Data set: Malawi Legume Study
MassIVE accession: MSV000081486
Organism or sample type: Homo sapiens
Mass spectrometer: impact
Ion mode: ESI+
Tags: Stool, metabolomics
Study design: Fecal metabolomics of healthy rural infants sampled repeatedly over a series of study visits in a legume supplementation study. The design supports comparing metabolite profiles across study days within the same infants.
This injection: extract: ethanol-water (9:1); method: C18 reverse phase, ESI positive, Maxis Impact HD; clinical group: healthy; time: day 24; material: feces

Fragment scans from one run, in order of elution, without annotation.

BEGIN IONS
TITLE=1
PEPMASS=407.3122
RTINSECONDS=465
407.318 100
383.214 8
381.206 13
358.311 11
335.264 8
319.221 8
264.264 15
237.097 10
210.063 7
191.172 9
184.068 23
130.089 8
124.999 8
80.055 11
END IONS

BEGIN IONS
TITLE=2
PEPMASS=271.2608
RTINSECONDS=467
254.252 66
242.907 69
185.889 72
184.890 59
153.130 90
152.956 76
149.126 100
135.002 100
110.107 86
109.100 59
END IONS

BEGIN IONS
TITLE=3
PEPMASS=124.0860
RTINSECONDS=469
124.087 100
116.974 3
107.088 1
107.058 2
83.062 2
END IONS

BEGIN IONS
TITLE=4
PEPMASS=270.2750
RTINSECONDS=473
270.278 100
268.264 6
254.229 5
229.138 3
228.230 4
226.008 4
197.947 4
END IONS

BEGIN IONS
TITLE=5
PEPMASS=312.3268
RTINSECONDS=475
312.329 100
310.159 6
308.894 9
295.226 6
293.888 5
271.155 4
270.274 4
257.249 5
252.117 6
225.104 6
189.112 6
177.046 6
149.057 14
END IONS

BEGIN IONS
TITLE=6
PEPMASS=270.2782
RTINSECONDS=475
270.277 100
254.090 6
252.237 8
230.137 18
210.142 6
149.069 7
132.988 6
113.116 8
83.086 6
END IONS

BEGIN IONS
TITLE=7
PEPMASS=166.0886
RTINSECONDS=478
150.069 7
150.036 5
125.091 7
125.076 8
124.086 100
124.066 9
85.039 16
84.047 10
END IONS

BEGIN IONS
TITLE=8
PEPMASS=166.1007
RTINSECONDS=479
166.097 100
151.014 5
149.073 6
148.088 5
125.844 5
124.088 72
83.063 9
END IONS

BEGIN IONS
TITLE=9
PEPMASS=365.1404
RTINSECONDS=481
365.137 100
363.158 6
345.164 6
341.235 9
325.195 8
295.152 8
277.126 14
231.090 8
227.026 9
210.982 8
184.886 8
169.031 8
103.077 6
90.972 7
END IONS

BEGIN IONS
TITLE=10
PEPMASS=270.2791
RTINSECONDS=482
270.277 100
252.267 8
177.144 6
86.060 7
85.112 17
END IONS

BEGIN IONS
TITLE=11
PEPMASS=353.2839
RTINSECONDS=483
351.198 56
351.159 100
326.914 86
313.284 91
293.173 58
284.818 93
281.161 67
211.101 72
181.836 72
147.092 53
123.036 53
80.945 70
79.019 74
75.027 56
END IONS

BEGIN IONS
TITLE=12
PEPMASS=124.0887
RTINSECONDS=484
124.087 100
116.974 2
107.062 6
84.056 3
83.062 4
END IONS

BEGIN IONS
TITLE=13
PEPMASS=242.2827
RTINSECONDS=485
242.283 100
233.901 5
216.103 4
201.973 6
200.127 5
184.892 9
171.118 4
END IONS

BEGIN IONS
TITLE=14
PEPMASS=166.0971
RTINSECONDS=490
166.096 100
151.993 7
149.076 6
148.091 6
138.102 9
136.103 6
125.111 5
125.085 17
124.086 96
83.061 4
END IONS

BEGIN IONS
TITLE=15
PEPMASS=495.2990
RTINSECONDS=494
495.301 100
493.291 1
450.531 1
431.016 1
377.196 1
349.357 2
343.907 2
337.227 1
262.162 1
191.034 1
184.074 1
158.964 1
140.070 1
90.981 2
END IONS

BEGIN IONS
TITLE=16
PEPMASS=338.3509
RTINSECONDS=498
322.317 100
303.316 60
299.286 55
259.233 81
254.283 100
215.868 64
214.099 55
149.071 55
147.118 68
138.130 74
129.088 89
97.102 57
97.064 66
86.097 55
END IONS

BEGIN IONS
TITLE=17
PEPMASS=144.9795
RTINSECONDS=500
144.981 31
131.961 14
123.935 6
121.966 100
104.048 12
85.045 5
END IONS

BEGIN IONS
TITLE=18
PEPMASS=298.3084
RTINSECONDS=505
298.310 100
296.276 6
279.230 11
271.144 5
261.113 5
256.265 5
252.875 4
245.217 4
239.236 5
233.220 5
185.133 4
184.890 25
182.892 4
80.951 7
END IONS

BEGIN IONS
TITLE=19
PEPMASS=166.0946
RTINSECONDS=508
127.053 5
125.080 10
124.089 100
124.062 7
123.079 7
121.084 9
84.956 7
END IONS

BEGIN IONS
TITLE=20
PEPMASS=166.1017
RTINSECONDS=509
150.076 7
148.086 14
142.956 8
125.077 12
124.086 100
121.080 6
120.078 14
108.010 7
END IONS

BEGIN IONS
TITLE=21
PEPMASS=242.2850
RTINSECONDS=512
242.283 100
220.196 6
209.013 6
203.117 5
184.896 11
181.122 5
173.105 4
172.992 6
105.936 5
END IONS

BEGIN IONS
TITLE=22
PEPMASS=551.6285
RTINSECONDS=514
551.629 100
549.318 5
496.327 5
347.001 5
334.836 4
309.225 5
302.205 5
299.343 9
298.343 22
296.336 5
296.265 6
282.280 7
179.001 4
109.099 5
END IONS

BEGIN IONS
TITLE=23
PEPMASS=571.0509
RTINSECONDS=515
571.054 100
568.566 10
464.086 8
432.926 10
420.753 8
380.879 8
336.925 15
291.225 12
273.188 10
248.831 10
231.025 8
186.126 9
184.888 13
137.108 10
END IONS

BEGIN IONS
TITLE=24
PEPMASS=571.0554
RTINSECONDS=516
571.052 100
569.301 4
465.284 3
446.718 4
427.284 4
380.253 3
343.225 3
337.987 4
314.173 5
215.144 8
184.888 7
147.081 4
99.088 4
81.032 6
END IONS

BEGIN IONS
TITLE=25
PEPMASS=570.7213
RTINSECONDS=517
570.718 100
568.547 3
397.217 3
352.816 6
305.867 4
296.166 4
280.751 3
247.830 4
222.976 3
215.149 4
186.129 4
184.887 7
179.128 4
117.092 6
END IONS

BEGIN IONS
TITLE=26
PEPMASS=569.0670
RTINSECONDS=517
564.995 58
502.822 58
486.882 75
351.216 58
325.889 61
310.312 82
282.275 77
228.180 65
215.114 60
184.889 63
175.134 86
162.901 77
118.092 58
117.089 100
END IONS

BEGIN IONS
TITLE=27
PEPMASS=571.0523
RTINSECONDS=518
571.052 100
568.564 5
525.355 4
353.790 3
285.245 3
233.178 5
226.954 4
200.952 3
190.906 4
188.032 3
186.125 5
184.894 4
175.126 4
117.091 4
END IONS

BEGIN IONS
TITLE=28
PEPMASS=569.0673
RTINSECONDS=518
567.401 45
566.581 38
562.509 31
311.319 66
310.306 31
285.248 32
282.271 29
273.186 38
233.178 38
215.152 73
184.889 64
117.092 42
81.032 100
80.952 36
END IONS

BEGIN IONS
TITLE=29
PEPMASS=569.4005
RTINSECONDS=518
562.975 54
512.148 56
400.735 52
389.254 75
322.726 65
291.216 58
284.816 51
282.270 52
273.184 75
247.834 78
228.820 56
226.937 59
215.150 78
186.123 100
END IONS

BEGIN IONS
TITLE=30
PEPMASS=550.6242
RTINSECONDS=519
550.628 100
547.495 2
547.380 6
309.234 3
299.364 3
298.344 14
283.871 2
282.240 3
280.895 2
184.882 3
167.135 2
118.094 2
117.089 4
108.085 2
END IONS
